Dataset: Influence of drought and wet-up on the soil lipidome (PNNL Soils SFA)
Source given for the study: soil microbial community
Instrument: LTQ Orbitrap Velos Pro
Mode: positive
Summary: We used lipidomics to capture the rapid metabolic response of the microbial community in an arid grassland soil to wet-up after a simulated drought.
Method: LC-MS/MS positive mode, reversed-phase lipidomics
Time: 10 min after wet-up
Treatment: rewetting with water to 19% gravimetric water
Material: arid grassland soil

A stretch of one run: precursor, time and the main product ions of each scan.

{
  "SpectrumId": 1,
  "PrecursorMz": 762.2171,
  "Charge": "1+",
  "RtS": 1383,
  "peaks": [[507.0754, 100], [282.9600, 78], [184.0113, 78], [505.1234, 74], [431.0798, 57], [281.0768, 53], [506.0895, 51], [281.9676, 48], [432.0682, 34], [744.7840, 30], [433.0732, 26], [283.9571, 25], [357.0497, 23], [504.2130, 21], [743.6855, 19], [430.1048, 18], [342.9828, 17], [284.9122, 17], [428.9967, 13], [607.6558, 11], [416.9797, 11], [503.1371, 11], [300.9761, 10], [344.0093, 10], [419.1200, 8], [344.9885, 8], [418.0808, 7], [341.9759, 7], [340.9959, 7], [357.9344, 7], [299.1378, 6], [355.0020, 6], [220.9139, 5], [303.0616, 5], [223.0709, 5], [356.1206, 4]]
}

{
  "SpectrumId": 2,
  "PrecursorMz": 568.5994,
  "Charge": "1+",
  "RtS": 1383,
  "peaks": [[568.6010, 100], [300.3253, 43], [268.2712, 22], [267.2677, 18], [550.5511, 9], [269.2743, 5], [312.3255, 4], [296.3301, 2], [97.1007, 2], [111.1165, 1], [301.3288, 1], [328.3569, 1], [298.3103, 1], [272.2941, 1], [294.3147, 1], [256.2627, 1]]
}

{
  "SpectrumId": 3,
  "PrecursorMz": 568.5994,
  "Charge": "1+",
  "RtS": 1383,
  "peaks": [[568.5989, 100], [300.2844, 89], [550.5596, 72], [268.2298, 45], [267.2462, 44], [301.2565, 10], [269.2322, 6], [551.4048, 3], [282.2921, 2], [328.3564, 2], [312.3722, 2], [296.3031, 2]]
}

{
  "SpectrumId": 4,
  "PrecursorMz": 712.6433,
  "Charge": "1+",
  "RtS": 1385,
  "peaks": [[488.5051, 100], [489.4791, 20], [694.7358, 10], [693.7838, 6]]
}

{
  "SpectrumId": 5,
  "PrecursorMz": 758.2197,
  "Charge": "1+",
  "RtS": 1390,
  "peaks": [[281.0504, 100], [341.0172, 70], [415.0358, 47], [221.0840, 43], [299.0611, 40], [355.0693, 37], [149.0446, 35], [147.0654, 28], [359.0277, 28], [225.0426, 15], [429.0877, 15], [207.0320, 14], [326.9651, 12], [239.0944, 8], [344.9760, 8], [266.9987, 7], [285.0091, 7], [475.0032, 6], [400.9844, 5], [184.0731, 4], [518.4321, 4], [223.0629, 3], [503.1068, 3], [519.4330, 3], [295.1025, 2]]
}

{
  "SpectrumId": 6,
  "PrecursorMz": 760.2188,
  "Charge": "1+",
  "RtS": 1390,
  "peaks": [[281.0503, 100], [341.0168, 62], [184.0730, 59], [221.0838, 53], [149.0445, 52], [283.0477, 50], [343.0146, 47], [299.0608, 42], [417.0340, 42], [147.0653, 39], [282.0511, 39], [355.0692, 33], [342.0175, 29], [415.0355, 29], [357.0676, 25], [359.0278, 24], [301.0579, 23], [361.0251, 20], [225.0428, 18], [416.0360, 17], [360.0284, 16], [207.0321, 16], [300.0609, 16], [222.0842, 15], [356.0705, 14], [223.0790, 14], [239.0943, 12], [431.0842, 11], [326.9642, 11], [429.0872, 10], [150.0433, 8], [266.9988, 8], [328.9616, 7], [227.0393, 6], [477.0029, 6], [151.0412, 6]]
}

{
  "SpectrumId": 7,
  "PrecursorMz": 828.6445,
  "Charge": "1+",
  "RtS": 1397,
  "peaks": [[183.9903, 100], [810.6863, 62], [666.6909, 23], [535.3703, 11], [811.6964, 10], [563.5579, 9], [792.7645, 8], [534.3607, 6], [766.7983, 6], [648.6566, 6], [548.4723, 6], [530.4999, 5], [547.5915, 5], [339.2772, 5], [649.7439, 5], [631.7009, 4], [784.7531, 4], [428.3535, 3], [427.4240, 3], [782.7507, 3], [514.5331, 3], [529.5539, 3], [562.8043, 3], [796.6878, 3], [765.8760, 3], [409.4849, 2], [536.5055, 2], [532.4909, 2], [770.6700, 2], [783.8346, 2], [468.4778, 2]]
}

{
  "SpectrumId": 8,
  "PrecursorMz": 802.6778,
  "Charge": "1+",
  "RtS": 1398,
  "peaks": [[183.9940, 100], [640.6542, 48], [784.7974, 23], [715.6456, 3], [766.7592, 3], [524.4891, 2], [756.7561, 2]]
}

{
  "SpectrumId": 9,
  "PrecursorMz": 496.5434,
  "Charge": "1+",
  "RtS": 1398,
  "peaks": [[478.6013, 100], [268.2748, 28], [479.6176, 21], [296.3058, 20], [240.3266, 13]]
}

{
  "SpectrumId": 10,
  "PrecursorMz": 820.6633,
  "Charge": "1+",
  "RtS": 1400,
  "peaks": [[640.7031, 100], [658.6758, 34], [642.6958, 17], [802.8167, 9], [478.4714, 6], [276.2549, 6], [259.2304, 4], [628.6883, 3], [382.4254, 3], [641.3233, 2], [422.3777, 2]]
}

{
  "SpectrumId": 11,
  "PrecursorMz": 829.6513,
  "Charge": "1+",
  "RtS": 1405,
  "peaks": [[184.0731, 100], [535.2698, 18], [551.2651, 15], [429.3722, 12], [185.0767, 12], [411.3615, 10], [534.2619, 7], [517.2585, 7], [811.5441, 3], [550.2584, 3], [801.5627, 2]]
}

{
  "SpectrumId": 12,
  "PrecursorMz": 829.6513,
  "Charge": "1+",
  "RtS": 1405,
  "peaks": [[429.4209, 100], [411.3856, 87], [811.7300, 35], [535.4207, 17], [551.2829, 15], [812.6703, 8], [184.0294, 7], [517.2866, 5], [534.4014, 5], [667.8741, 5], [565.4285, 3], [536.4033, 3], [518.3077, 2], [801.7999, 2], [793.7222, 2]]
}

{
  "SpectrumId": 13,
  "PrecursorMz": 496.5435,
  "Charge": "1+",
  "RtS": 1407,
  "peaks": [[496.5490, 100], [478.5638, 11], [479.5735, 5], [268.2517, 3], [240.2877, 2], [440.2885, 1], [352.3310, 1]]
}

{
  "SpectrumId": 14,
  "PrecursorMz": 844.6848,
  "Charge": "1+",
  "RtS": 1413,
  "peaks": [[184.0728, 100], [567.2588, 58], [523.2675, 20], [539.2646, 18], [185.0766, 16], [566.2486, 15], [549.2479, 12], [537.2502, 5], [664.6193, 5], [186.0771, 5], [827.5467, 4], [844.6863, 3], [262.2537, 3], [280.2663, 3], [827.1426, 2], [93.9152, 2]]
}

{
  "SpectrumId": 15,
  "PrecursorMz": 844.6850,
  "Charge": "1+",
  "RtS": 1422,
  "peaks": [[184.0727, 100], [567.2570, 21], [185.0762, 13], [664.6307, 13], [523.2687, 9], [262.2530, 7], [539.2488, 6], [224.1254, 6], [459.6772, 6], [344.2414, 6], [631.6734, 5], [328.7972, 5], [311.8548, 5], [312.1660, 5], [174.8205, 4], [144.1767, 4]]
}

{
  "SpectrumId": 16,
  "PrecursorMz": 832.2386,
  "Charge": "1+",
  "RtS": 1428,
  "peaks": [[355.0692, 100], [281.0504, 58], [221.0839, 53], [341.0170, 32], [149.0446, 23], [299.0610, 22], [415.0355, 21], [147.0653, 17], [266.9985, 17], [184.0730, 15], [285.0088, 15], [359.0277, 13], [400.9836, 13], [225.0425, 11], [207.0320, 11], [326.9652, 10], [239.0943, 10], [429.0877, 5], [344.9753, 5], [418.9942, 3], [295.1020, 2]]
}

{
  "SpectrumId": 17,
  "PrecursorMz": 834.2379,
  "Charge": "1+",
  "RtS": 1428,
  "peaks": [[355.0691, 100], [221.0839, 69], [281.0503, 69], [357.0670, 67], [356.0698, 50], [149.0445, 36], [341.0166, 28], [283.0472, 27], [147.0654, 25], [299.0611, 24], [282.0507, 23], [417.0335, 20], [343.0147, 20], [222.0843, 18], [415.0357, 18], [266.9979, 17], [223.0806, 16], [225.0425, 15], [285.0088, 14], [207.0318, 13], [416.0356, 11], [342.0169, 11], [359.0271, 11], [239.0941, 11], [301.0582, 11], [402.9818, 9], [400.9842, 8], [361.0233, 8], [268.9955, 8], [326.9642, 8], [300.0609, 7], [267.9993, 7], [328.9620, 6], [151.0412, 5], [150.0429, 5], [286.0085, 5]]
}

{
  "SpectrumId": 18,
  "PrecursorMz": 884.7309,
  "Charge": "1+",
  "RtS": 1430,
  "peaks": [[866.8303, 100], [607.3318, 70], [849.8276, 69], [867.7971, 42], [848.8669, 14], [606.2142, 12], [866.1766, 8], [609.4241, 8], [547.3075, 8], [591.4873, 7], [595.5891, 6], [589.5246, 6], [570.3885, 5], [852.7401, 5], [838.6563, 5], [826.7999, 5], [722.7490, 4], [571.6271, 4], [856.6802, 3], [608.4064, 3], [824.6619, 3], [629.6765, 3], [753.9631, 3], [639.4482, 3], [473.4042, 3], [504.4384, 3], [527.5169, 2], [604.4958, 2], [446.4952, 2], [618.4434, 2], [600.4517, 2], [583.6804, 2], [782.7843, 2], [466.5612, 2]]
}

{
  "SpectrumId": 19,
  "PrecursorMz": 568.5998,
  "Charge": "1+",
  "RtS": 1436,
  "peaks": [[550.6658, 100], [296.3557, 20], [312.3269, 19], [326.3684, 17], [298.2786, 14], [300.3455, 10], [551.6206, 9], [549.5496, 8], [284.2564, 7], [532.6903, 4]]
}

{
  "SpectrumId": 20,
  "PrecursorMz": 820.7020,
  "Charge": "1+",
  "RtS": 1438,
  "peaks": [[528.5110, 100], [510.5195, 32], [802.8432, 27], [556.5607, 6], [500.5076, 4], [529.5433, 2]]
}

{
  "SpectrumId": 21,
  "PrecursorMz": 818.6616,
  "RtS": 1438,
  "peaks": [[800.8576, 100], [184.0405, 46], [800.2263, 8], [782.8633, 8], [539.3839, 7], [801.6620, 6], [540.3151, 6], [538.3757, 5], [694.6625, 2], [790.8684, 2]]
}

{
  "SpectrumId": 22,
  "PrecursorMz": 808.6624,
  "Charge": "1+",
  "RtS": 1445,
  "peaks": [[628.6578, 100], [646.6482, 30], [790.7552, 20], [630.6368, 14], [262.2185, 6], [616.6517, 6], [528.4692, 3], [384.3904, 2], [629.4050, 2]]
}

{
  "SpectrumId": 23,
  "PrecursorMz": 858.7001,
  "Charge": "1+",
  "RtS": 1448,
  "peaks": [[696.7285, 100], [840.8459, 74], [841.7679, 16], [822.8344, 10], [580.3456, 7], [559.5849, 5], [571.5845, 5], [823.8197, 5], [826.9169, 4], [591.5661, 4], [839.9093, 4], [800.8353, 4], [565.5111, 4], [561.4470, 3], [812.7495, 3], [184.1162, 3], [563.5590, 3], [587.6092, 3], [697.4534, 3], [581.4709, 3], [589.6541, 3], [816.8588, 2], [579.3539, 2], [678.7931, 2]]
}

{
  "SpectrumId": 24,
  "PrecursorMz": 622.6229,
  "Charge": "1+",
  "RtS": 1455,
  "peaks": [[604.6814, 100], [300.2613, 54], [282.2747, 34], [340.3885, 30], [264.2624, 23], [323.3383, 9], [265.2429, 8], [586.6591, 6], [605.6244, 4], [267.2633, 3], [366.4284, 3], [252.2512, 2]]
}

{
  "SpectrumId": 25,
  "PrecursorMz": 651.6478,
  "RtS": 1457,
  "peaks": [[633.5983, 100], [634.6768, 55], [281.2644, 47], [298.2729, 46], [282.2787, 31], [280.2603, 30], [242.8174, 28], [351.2173, 28], [548.7575, 28], [532.5119, 28], [299.2823, 26], [161.1587, 24], [534.9095, 24], [361.1111, 24], [323.2737, 24]]
}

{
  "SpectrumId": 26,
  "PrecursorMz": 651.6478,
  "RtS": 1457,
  "peaks": [[634.7485, 100], [633.6911, 88], [593.6589, 37], [282.2475, 22], [632.7537, 22], [616.6884, 15], [264.3136, 12], [615.6880, 10], [300.3694, 9], [623.7169, 5], [265.3095, 4], [605.7700, 4], [604.7430, 4], [338.3780, 4], [283.1895, 4], [280.2784, 3], [266.3025, 3], [298.2989, 3], [263.2980, 3]]
}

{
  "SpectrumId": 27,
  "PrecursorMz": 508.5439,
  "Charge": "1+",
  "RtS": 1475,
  "peaks": [[490.5096, 100]]
}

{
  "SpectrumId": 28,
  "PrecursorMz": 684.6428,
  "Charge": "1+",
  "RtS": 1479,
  "peaks": [[666.6350, 100], [282.2790, 38], [648.6245, 37], [300.2896, 17], [281.2665, 15], [296.2941, 15], [264.2690, 14], [280.2628, 13], [263.2553, 13], [262.2523, 10], [299.2769, 9], [298.2737, 7], [314.3048, 7], [630.6158, 7], [265.2531, 7], [310.3102, 6], [278.2843, 6], [384.3833, 4], [252.2682, 4], [665.6244, 4], [95.0850, 3], [266.2839, 3], [318.2998, 3], [385.3855, 3], [97.1005, 3], [121.1008, 3], [284.2947, 2], [109.1008, 2], [328.3201, 2], [279.2676, 2]]
}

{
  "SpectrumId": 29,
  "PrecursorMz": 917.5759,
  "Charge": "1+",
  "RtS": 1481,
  "peaks": [[579.2590, 100], [639.2803, 76], [607.2545, 67], [565.2441, 51], [885.5511, 41], [552.2726, 35], [606.2466, 32], [503.2439, 27], [799.5515, 20], [521.2542, 19], [580.2671, 16], [547.2330, 12], [917.5758, 9], [480.2509, 7], [520.2469, 7], [858.5636, 6], [843.5401, 6], [857.5562, 5], [477.2641, 4], [551.2652, 3]]
}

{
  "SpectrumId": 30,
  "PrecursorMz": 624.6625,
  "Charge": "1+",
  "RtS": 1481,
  "peaks": [[606.7339, 100], [356.4207, 48], [300.3494, 39], [324.3709, 33], [323.3543, 23], [268.2753, 19], [267.3004, 18], [325.3770, 10], [296.3572, 9], [588.6961, 6], [607.6962, 4], [269.2601, 4], [605.8094, 3], [592.6425, 3]]
}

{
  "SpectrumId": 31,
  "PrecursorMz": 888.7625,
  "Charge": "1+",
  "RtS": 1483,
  "peaks": [[610.3007, 100], [609.3177, 57], [870.7182, 54], [871.7396, 15], [611.3221, 12], [592.3168, 11], [853.8111, 11], [591.3094, 6], [608.4527, 5], [852.8552, 4]]
}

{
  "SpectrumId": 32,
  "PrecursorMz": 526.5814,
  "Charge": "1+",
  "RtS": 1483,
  "peaks": [[507.6706, 100], [297.3668, 16], [269.3091, 14], [296.3552, 10], [268.3383, 7], [298.3224, 5]]
}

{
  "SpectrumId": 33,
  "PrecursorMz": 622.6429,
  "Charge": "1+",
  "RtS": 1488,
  "peaks": [[622.6501, 100], [267.2675, 55], [323.3302, 46], [312.3248, 3], [295.2987, 2], [356.3887, 2], [352.3933, 2], [604.6507, 2], [300.3254, 1], [296.3298, 1]]
}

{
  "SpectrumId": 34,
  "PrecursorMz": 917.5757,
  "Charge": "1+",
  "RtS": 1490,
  "peaks": [[579.2585, 100], [639.2798, 99], [565.2435, 51], [607.2542, 38], [552.2722, 28], [580.2668, 18], [503.2431, 18], [885.5507, 18], [917.5745, 17], [799.5507, 15], [521.2540, 15], [606.2462, 13], [480.2512, 6], [858.5638, 6], [843.5406, 6], [547.2333, 5], [520.2458, 4], [551.2662, 4], [857.5557, 3], [465.2280, 2]]
}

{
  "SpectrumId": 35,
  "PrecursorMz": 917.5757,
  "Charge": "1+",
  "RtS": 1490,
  "peaks": [[639.3347, 100], [885.5693, 76], [899.9755, 10], [607.3623, 6], [579.3467, 4], [886.4707, 3], [638.3710, 3], [799.6174, 3], [640.3896, 3], [898.9641, 2], [859.7896, 2]]
}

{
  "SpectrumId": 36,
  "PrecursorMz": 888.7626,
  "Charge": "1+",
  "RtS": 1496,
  "peaks": [[870.7603, 100], [871.7365, 93], [610.3036, 78], [609.2974, 39], [592.3560, 26], [853.8248, 21], [591.3871, 17], [852.9031, 11], [870.1051, 10], [611.3479, 8], [593.4849, 8], [589.5215, 8], [595.5112, 7], [588.5026, 5], [601.5813, 3], [830.8427, 3], [600.6085, 3], [594.5137, 3], [860.5845, 3], [842.8315, 3], [846.7289, 2], [829.8187, 2], [590.5594, 2], [844.9222, 2], [608.2245, 2], [828.6709, 2], [663.5888, 2], [622.4818, 2], [599.4960, 2], [604.5675, 2], [606.5624, 2], [872.5468, 2]]
}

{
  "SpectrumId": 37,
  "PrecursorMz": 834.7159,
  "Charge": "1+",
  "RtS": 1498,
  "peaks": [[816.8525, 100], [817.7335, 23], [563.5699, 15], [799.7729, 8], [547.5406, 8], [798.8416, 7], [569.5144, 7], [545.5530, 5], [567.5845, 3]]
}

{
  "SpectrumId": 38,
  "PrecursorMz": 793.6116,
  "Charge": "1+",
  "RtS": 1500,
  "peaks": [[775.7483, 100], [761.6499, 24], [355.1771, 12], [197.0041, 11], [743.6866, 11], [609.6520, 7], [669.6400, 7], [527.4301, 6], [729.7167, 6], [711.6536, 6], [655.5941, 6], [762.5963, 5], [366.2793, 5], [757.8691, 5], [697.6508, 5], [683.6391, 5], [737.6040, 5], [601.5822, 4], [425.3661, 4], [615.3726, 4], [643.5079, 4], [733.6343, 4], [339.2816, 4], [587.5255, 4], [541.4783, 4], [723.6291, 4], [507.2191, 4], [597.6794, 3], [309.1396, 3], [397.2159, 3], [613.5031, 3], [519.4661, 3], [763.7089, 3], [573.4624, 3], [477.4817, 3], [263.0889, 3]]
}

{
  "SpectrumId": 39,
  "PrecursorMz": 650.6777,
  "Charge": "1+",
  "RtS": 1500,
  "peaks": [[650.6815, 100], [632.6841, 2], [366.3726, 1], [338.3411, 1], [352.3932, 1], [324.3619, 1], [282.2788, 1], [632.6182, 1], [633.6739, 1], [264.2682, 1], [300.2892, 1], [265.2529, 1]]
}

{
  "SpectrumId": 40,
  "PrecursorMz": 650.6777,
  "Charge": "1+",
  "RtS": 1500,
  "peaks": [[632.7918, 100], [632.0466, 9], [633.7207, 3], [614.7499, 2]]
}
